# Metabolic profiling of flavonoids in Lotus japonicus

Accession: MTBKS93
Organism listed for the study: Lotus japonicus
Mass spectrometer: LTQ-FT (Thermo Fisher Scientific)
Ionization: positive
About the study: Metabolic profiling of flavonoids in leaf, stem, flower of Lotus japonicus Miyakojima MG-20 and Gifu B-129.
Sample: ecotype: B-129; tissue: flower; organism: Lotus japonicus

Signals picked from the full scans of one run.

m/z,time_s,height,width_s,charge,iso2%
1123.570,2698,6.1e3,48,-,-
810.878,2698,3.8e3,22,-,-
890.382,2701,1.3e4,21,-,-
562.360,2701,7.6e3,259,-,-
270.142,2701,4.1e3,80,-,-
260.113,2704,1.3e4,29,-,-
578.159,2704,1.1e4,119,-,-
229.141,2704,1.1e4,47,-,-
552.355,2704,9.2e3,56,-,-
382.030,2704,6.2e3,32,-,-
595.154,2704,4.6e3,42,-,-
1127.692,2708,2.6e4,336,-,-
562.836,2708,1.5e4,185,-,-
1101.759,2708,5.3e3,43,-,-
958.423,2712,1.2e4,26,-,-
892.400,2715,2.8e4,26,-,-
547.309,2715,1.3e4,11,-,-
596.170,2715,1.2e4,77,-,-
207.159,2715,4.7e3,36,-,-
1139.608,2715,4.2e3,36,-,-
811.397,2719,9.7e3,45,-,-
224.186,2719,9.6e3,70,-,-
818.983,2719,5.6e3,32,-,-
235.180,2723,3.7e4,45,-,-
551.855,2723,2.0e4,51,-,-
1105.581,2723,1.3e4,15,-,-
305.143,2723,1.1e4,77,-,-
1123.799,2723,8.1e3,69,-,-
559.369,2723,5.5e3,33,-,-
810.879,2723,4.7e3,33,-,-
522.255,2727,2.4e4,15,-,-
651.303,2727,2.3e4,19,-,-
405.459,2727,1.5e4,137,-,-
272.191,2727,1.4e4,52,-,-
818.914,2727,1.2e4,43,-,-
1123.518,2727,7.9e3,74,-,-
609.259,2727,6.4e3,71,-,-
1207.576,2730,2.0e4,19,1,-
507.150,2730,1.9e4,18,-,-
1261.557,2730,1.0e4,26,-,-
391.284,2730,9.3e3,41,-,-
267.236,2730,5.6e3,22,-,-
551.844,2730,5.5e3,60,-,-
577.144,2730,5.2e3,58,-,-
617.149,2734,9.0e3,66,-,-
405.710,2734,5.7e3,104,-,-
890.383,2738,1.7e4,34,-,-
1105.711,2738,6.8e3,45,-,-
1273.584,2741,2.5e4,22,1,-
1119.560,2741,2.0e4,19,1,-
957.506,2741,1.8e4,22,-,-
550.841,2741,1.5e4,82,-,-
625.802,2741,1.1e4,19,-,-
811.899,2741,8.9e3,26,-,-
540.948,2745,2.3e4,41,-,-
224.737,2745,5.1e3,123,-,-
998.476,2749,1.4e4,34,-,-
380.028,2749,8.9e3,27,-,-
275.425,2749,5.3e3,41,-,-
378.045,2749,3.5e3,26,-,-
378.031,2753,2.7e4,49,-,-
429.176,2753,2.1e4,19,-,-
1123.545,2753,7.0e3,92,-,-
405.208,2756,1.9e4,97,-,-
260.113,2756,1.0e4,19,-,-
647.271,2756,1.0e4,26,-,-
267.236,2756,9.8e3,38,-,-
559.354,2756,7.2e3,159,-,-
1120.477,2756,6.0e3,19,-,-
270.305,2756,4.1e3,34,-,-
814.989,2760,1.2e4,71,-,-
203.095,2760,5.9e3,111,-,-
294.261,2760,5.2e3,49,-,-
452.192,2764,1.3e4,19,-,-
897.283,2768,3.4e4,15,1,-
932.320,2768,1.5e4,18,-,-
631.296,2768,1.5e4,18,-,-
1261.588,2772,2.2e4,22,1,-
1125.612,2772,8.6e3,96,-,-
229.141,2772,6.6e3,22,-,-
377.037,2772,5.4e3,23,-,-
1103.214,2772,4.7e3,15,-,-
562.844,2775,3.5e4,464,-,-
374.565,2775,2.5e4,308,-,-
224.186,2775,1.1e4,36,-,-
305.143,2775,1.0e4,45,-,-
374.550,2775,4.3e3,107,-,-
272.191,2779,1.4e4,34,-,-
1123.800,2779,6.4e3,47,-,-
561.864,2779,6.2e3,40,-,-
281.167,2779,6.1e3,107,-,-
1124.529,2779,4.7e3,60,-,-
271.183,2779,4.3e3,41,-,-
281.421,2779,4.0e3,37,-,-
551.855,2783,2.2e4,56,-,-
892.399,2783,1.0e4,26,-,-
405.208,2786,2.1e4,40,-,-
376.034,2790,2.6e4,19,-,-
1346.678,2790,1.8e4,19,-,-
223.483,2790,5.6e3,41,-,-
562.364,2790,5.4e3,29,-,-
270.142,2790,5.0e3,40,-,-
275.424,2790,4.2e3,21,-,-
747.379,2794,1.3e4,44,-,-
667.298,2794,1.1e4,25,-,-
552.355,2794,1.1e4,44,-,-
742.423,2794,1.0e4,36,-,-
382.029,2794,7.3e3,66,-,-
1087.680,2798,9.3e3,30,-,-
224.734,2798,6.6e3,81,-,-
270.139,2798,6.0e3,274,-,-
559.856,2798,4.5e3,100,-,-
1105.581,2801,1.5e4,18,1,-
1101.626,2801,7.9e3,133,-,-
680.297,2801,6.8e3,36,-,-
466.265,2804,3.1e4,14,-,-
1119.560,2804,8.9e3,44,-,-
551.343,2804,8.1e3,85,-,-
367.237,2808,6.5e3,261,3,-
367.569,2808,4.9e3,40,-,-
540.603,2808,4.5e3,36,-,-
405.704,2808,3.9e3,18,-,-
280.925,2808,3.0e3,21,-,-
341.139,2812,1.3e4,19,-,-
272.191,2812,1.3e4,36,-,-
812.419,2812,1.1e4,62,-,-
235.179,2812,1.1e4,51,-,-
203.093,2812,6.5e3,92,-,-
1137.695,2812,6.4e3,33,-,-
224.186,2815,9.8e3,81,-,-
1124.783,2815,5.3e3,40,-,-
810.878,2815,5.0e3,33,-,-
685.269,2819,1.8e4,44,-,-
367.564,2819,5.0e3,77,-,-
378.031,2823,2.6e4,47,-,-
405.209,2823,1.7e4,33,-,-
250.209,2823,9.9e3,44,-,-
818.983,2823,9.9e3,55,-,-
665.283,2823,9.0e3,26,-,-
730.351,2826,2.1e4,15,-,-
260.113,2826,1.4e4,40,-,-
559.363,2826,1.3e4,362,2,-
525.318,2826,9.4e3,22,-,-
203.095,2826,6.8e3,123,-,-
1148.763,2826,6.5e3,59,-,-
376.032,2830,2.3e4,19,-,-
713.323,2830,2.0e4,15,-,-
363.274,2830,1.8e4,19,-,-
275.424,2830,2.9e3,37,-,-
1144.532,2834,1.0e4,33,-,-
367.229,2834,8.7e3,45,-,-
207.159,2837,7.8e3,81,-,-
911.411,2841,2.5e4,19,-,-
540.947,2841,1.8e4,67,-,-
1251.628,2841,1.4e4,19,-,-
889.428,2841,1.2e4,15,-,-
727.375,2841,1.1e4,59,-,-
1121.733,2841,1.0e4,30,-,-
906.455,2845,2.1e4,22,1,-
294.264,2845,1.7e4,19,-,-
405.710,2845,7.9e3,129,-,-
1123.794,2845,6.8e3,30,-,-
559.872,2845,5.2e3,30,-,-
473.273,2849,1.2e4,15,-,-
468.317,2849,1.0e4,15,-,-
224.186,2849,9.3e3,74,-,-
224.735,2849,7.7e3,52,-,-
375.226,2849,7.0e3,41,-,-
1123.514,2849,4.2e3,33,-,-
1119.685,2852,1.3e4,368,-,-
367.230,2852,8.5e3,177,-,-
203.095,2852,5.9e3,30,-,-
1124.530,2852,5.8e3,59,-,-
551.845,2852,5.4e3,108,-,-
685.269,2856,1.8e4,30,-,-
294.264,2856,1.3e4,15,-,-
541.282,2860,8.2e3,30,-,-
236.184,2863,7.0e3,48,-,-
377.042,2871,3.1e4,279,-,-
805.292,2871,3.1e4,19,1,-
840.330,2871,2.0e4,37,-,-
996.459,2871,8.6e3,41,-,-
377.036,2871,4.2e3,30,-,-
570.326,2875,2.6e4,125,-,-
649.288,2875,2.2e4,26,-,-
651.303,2875,2.1e4,15,-,-
552.355,2875,8.0e3,101,-,-
260.114,2875,6.3e3,26,-,-
405.462,2878,1.2e4,30,-,-
281.173,2878,7.9e3,59,-,-
579.172,2878,7.1e3,48,-,-
665.282,2878,7.0e3,56,-,-
1102.628,2878,5.4e3,37,-,-
1102.659,2882,3.4e4,594,-,-
374.557,2882,3.3e4,666,-,-
378.030,2882,3.0e4,22,-,-
540.613,2882,2.9e4,119,-,-
280.920,2882,1.4e4,554,-,-
207.159,2882,9.3e3,59,-,-
563.345,2882,9.2e3,279,-,-
405.711,2882,7.7e3,67,-,-
281.173,2882,7.2e3,30,-,-
1139.610,2882,5.5e3,33,-,-
379.039,2886,2.8e4,182,-,-
818.415,2886,1.4e4,37,-,-
559.362,2886,1.3e4,78,-,-
825.261,2889,2.9e4,15,-,-
451.290,2889,2.1e4,19,-,-
294.264,2889,1.7e4,60,-,-
860.298,2889,1.5e4,15,-,-
308.001,2889,6.1e3,34,-,-
1105.718,2889,5.8e3,37,-,-
559.855,2889,4.8e3,97,-,-
517.135,2893,2.8e4,19,-,-
229.141,2893,9.6e3,137,-,-
682.329,2897,1.3e4,19,-,-
551.344,2897,8.4e3,179,-,-
562.366,2897,5.8e3,79,-,-
1139.455,2901,6.3e3,82,-,-
280.925,2901,4.3e3,56,-,-
613.211,2904,2.1e4,15,-,-
1118.682,2904,1.8e4,296,-,-
1123.803,2904,5.7e3,115,-,-
250.209,2908,1.0e4,74,-,-
1123.569,2912,5.4e3,30,-,-
367.571,2912,4.4e3,22,-,-
1146.755,2915,2.5e4,268,-,-
483.220,2915,1.6e4,15,-,-
203.095,2915,7.3e3,45,-,-
374.550,2915,4.7e3,22,-,-
1249.624,2919,2.3e4,19,-,-
405.208,2919,2.1e4,172,-,-
709.365,2919,2.1e4,15,-,-
1191.581,2919,1.6e4,23,-,-
749.358,2919,1.4e4,15,-,-
1101.628,2919,9.8e3,97,-,-
207.159,2919,8.5e3,37,-,-
1140.457,2919,5.1e3,41,-,-
610.262,2919,4.6e3,23,-,-
811.397,2923,1.2e4,160,-,-
203.095,2923,8.3e3,71,-,-
1271.607,2923,7.6e3,19,-,-
270.141,2923,5.8e3,45,-,-
367.573,2923,4.3e3,41,-,-
1123.741,2927,1.6e4,562,-,-
559.362,2927,1.3e4,69,-,-
224.735,2927,5.9e3,120,-,-
270.141,2927,5.3e3,75,-,-
224.936,2927,4.7e3,67,-,-
376.033,2930,2.9e4,30,-,-
304.641,2930,2.8e4,459,2,-
1104.707,2930,2.7e4,368,-,-
906.362,2930,1.4e4,19,-,-
563.338,2930,3.5e3,19,-,-
810.393,2934,3.0e4,593,-,-
433.113,2934,1.8e4,22,-,-
550.842,2934,1.7e4,212,-,-
649.287,2934,1.1e4,19,-,-
305.143,2934,1.1e4,181,-,-
375.226,2934,8.1e3,119,-,-
559.353,2934,6.8e3,93,-,-
1123.536,2934,6.8e3,172,-,-
1124.801,2934,5.4e3,26,-,-
447.129,2938,1.0e4,19,-,-
561.807,2938,3.7e3,30,-,-
875.356,2942,1.6e4,15,-,-
224.186,2942,1.1e4,67,-,-
224.738,2942,5.5e3,85,-,-
810.377,2942,4.5e3,88,-,-
1123.518,2942,4.3e3,49,-,-
304.641,2945,2.8e4,36,-,-
612.820,2945,2.5e4,395,-,-
1109.663,2945,1.8e4,361,-,-
281.171,2945,1.1e4,187,-,-
752.334,2949,3.3e4,22,1,-
1147.759,2949,2.2e4,241,-,-
757.290,2949,1.5e4,26,-,-
538.192,2949,1.0e4,19,-,-
741.204,2953,1.7e4,15,-,-
382.030,2953,6.8e3,30,-,-
376.034,2957,2.6e4,34,-,-
577.156,2957,2.1e4,19,-,-
631.277,2957,1.0e4,37,-,-
380.027,2957,1.0e4,70,-,-
609.259,2957,6.2e3,60,-,-
554.318,2960,1.6e4,15,-,-
570.828,2960,1.4e4,107,-,-
267.236,2960,1.1e4,32,-,-
405.710,2960,7.3e3,75,-,-
378.046,2960,3.6e3,71,-,-
892.384,2964,1.3e4,14,-,-
633.278,2964,1.1e4,24,-,-
316.646,2964,6.6e3,28,-,-
203.095,2964,6.4e3,79,-,-
374.562,2968,2.8e4,642,3,-
737.411,2968,1.7e4,21,-,-
1129.476,2968,1.3e4,27,-,-
229.141,2968,8.6e3,65,-,-
551.847,2968,6.8e3,42,-,-
1124.785,2968,5.8e3,46,-,-
707.349,2972,2.7e4,17,-,-
742.386,2972,2.7e4,27,-,-
883.469,2972,1.7e4,21,-,-
747.341,2972,1.6e4,17,-,-
533.753,2972,1.3e4,17,2,-
348.509,2972,1.1e4,21,-,-
309.998,2972,7.9e3,28,-,-
1102.761,2972,3.8e3,34,-,-
562.752,2975,2.9e4,21,2,-
522.755,2975,2.5e4,21,2,-
1124.612,2975,2.0e4,326,1,-
1027.512,2975,1.8e4,13,1,-
719.401,2975,1.4e4,17,-,-
941.511,2975,1.3e4,23,-,-
1333.173,2975,1.2e4,24,2,-
348.512,2975,1.2e4,17,-,-
348.506,2975,9.8e3,17,-,-
1045.460,2975,8.1e3,21,-,-
979.452,2975,7.9e3,14,-,-
533.745,2975,5.9e3,13,-,-
224.739,2975,3.2e3,46,-,-
1140.657,2977,1.8e4,57,1,-
281.173,2977,6.6e3,69,-,-
1124.745,2981,1.2e4,150,-,-
1124.530,2981,8.4e3,83,-,-
743.390,2981,8.2e3,21,-,-
742.423,2981,6.7e3,24,-,-
551.337,2981,6.1e3,72,-,-
379.039,2985,2.7e4,35,-,-
405.459,2985,1.5e4,38,-,-
613.322,2985,1.4e4,72,-,-
649.287,2985,1.4e4,38,-,-
1123.550,2985,5.4e3,24,-,-
1120.687,2985,4.6e3,34,-,-
551.855,2988,1.9e4,57,-,-
272.191,2988,1.7e4,68,-,-
294.264,2988,1.6e4,49,-,-
559.362,2988,1.2e4,28,-,-
614.275,2988,1.1e4,17,-,-
250.209,2988,1.0e4,34,-,-
236.184,2988,6.3e3,34,-,-
375.235,2988,4.6e3,98,-,-
1123.571,2988,4.0e3,53,-,-
1123.606,2991,2.6e4,14,-,-
727.376,2991,1.9e4,14,-,-
260.113,2991,1.3e4,49,-,-
563.346,2991,1.1e4,60,-,-
541.282,2991,9.9e3,14,-,-
1123.784,2991,6.9e3,38,-,-
374.548,2991,3.7e3,24,-,-
374.897,2995,2.0e4,633,-,-
1118.683,2995,1.7e4,17,-,-
405.460,2995,1.5e4,11,-,-
818.414,2995,1.4e4,10,-,-
405.204,2995,1.2e4,294,-,-
367.230,2995,7.3e3,90,3,-
375.226,2995,6.8e3,49,-,-
260.113,3006,1.7e4,20,-,-
1101.778,3006,3.2e3,31,-,-
235.181,3026,1.6e4,27,-,-
818.412,3026,1.4e4,112,2,-
625.276,3033,9.1e3,39,-,-
303.631,3036,4.9e3,23,-,-
308.000,3059,1.0e4,26,-,-
840.872,3071,8.4e3,25,-,-
270.307,3071,3.0e3,26,-,-
304.641,3075,3.1e4,52,2,-
612.819,3075,3.0e4,95,2,-
405.208,3075,2.6e4,155,2,-
405.459,3075,1.9e4,102,-,-
405.204,3075,1.4e4,194,2,-
540.613,3075,1.3e4,34,-,-
811.396,3075,1.3e4,66,-,-
203.094,3075,6.4e3,61,-,-
810.376,3075,5.2e3,29,-,-
270.308,3075,4.2e3,64,-,-
376.038,3078,3.3e4,42,1,82
308.001,3078,3.1e4,19,-,-
309.998,3078,2.4e4,36,-,-
304.638,3078,1.6e4,48,2,-
380.032,3078,1.2e4,33,-,-
405.455,3078,1.1e4,79,-,-
311.995,3078,8.4e3,30,-,-
821.909,3078,6.8e3,24,-,-
203.093,3078,4.9e3,35,-,-
378.029,3078,3.7e3,37,-,-
203.095,3081,6.2e3,42,-,-
672.133,3085,8.2e3,95,-,-
235.181,3088,2.1e4,46,-,-
540.947,3088,9.2e3,46,-,-
406.493,3088,8.4e3,26,-,-
561.838,3088,6.7e3,23,-,-
814.949,3088,5.4e3,20,-,-
1087.678,3090,1.1e4,75,-,-
676.127,3090,7.2e3,45,-,-
1141.656,3090,6.8e3,88,-,-
305.140,3090,5.1e3,59,-,-
408.991,3090,4.7e3,32,-,-
480.984,3094,1.5e4,45,-,-
478.986,3097,1.1e4,85,-,-
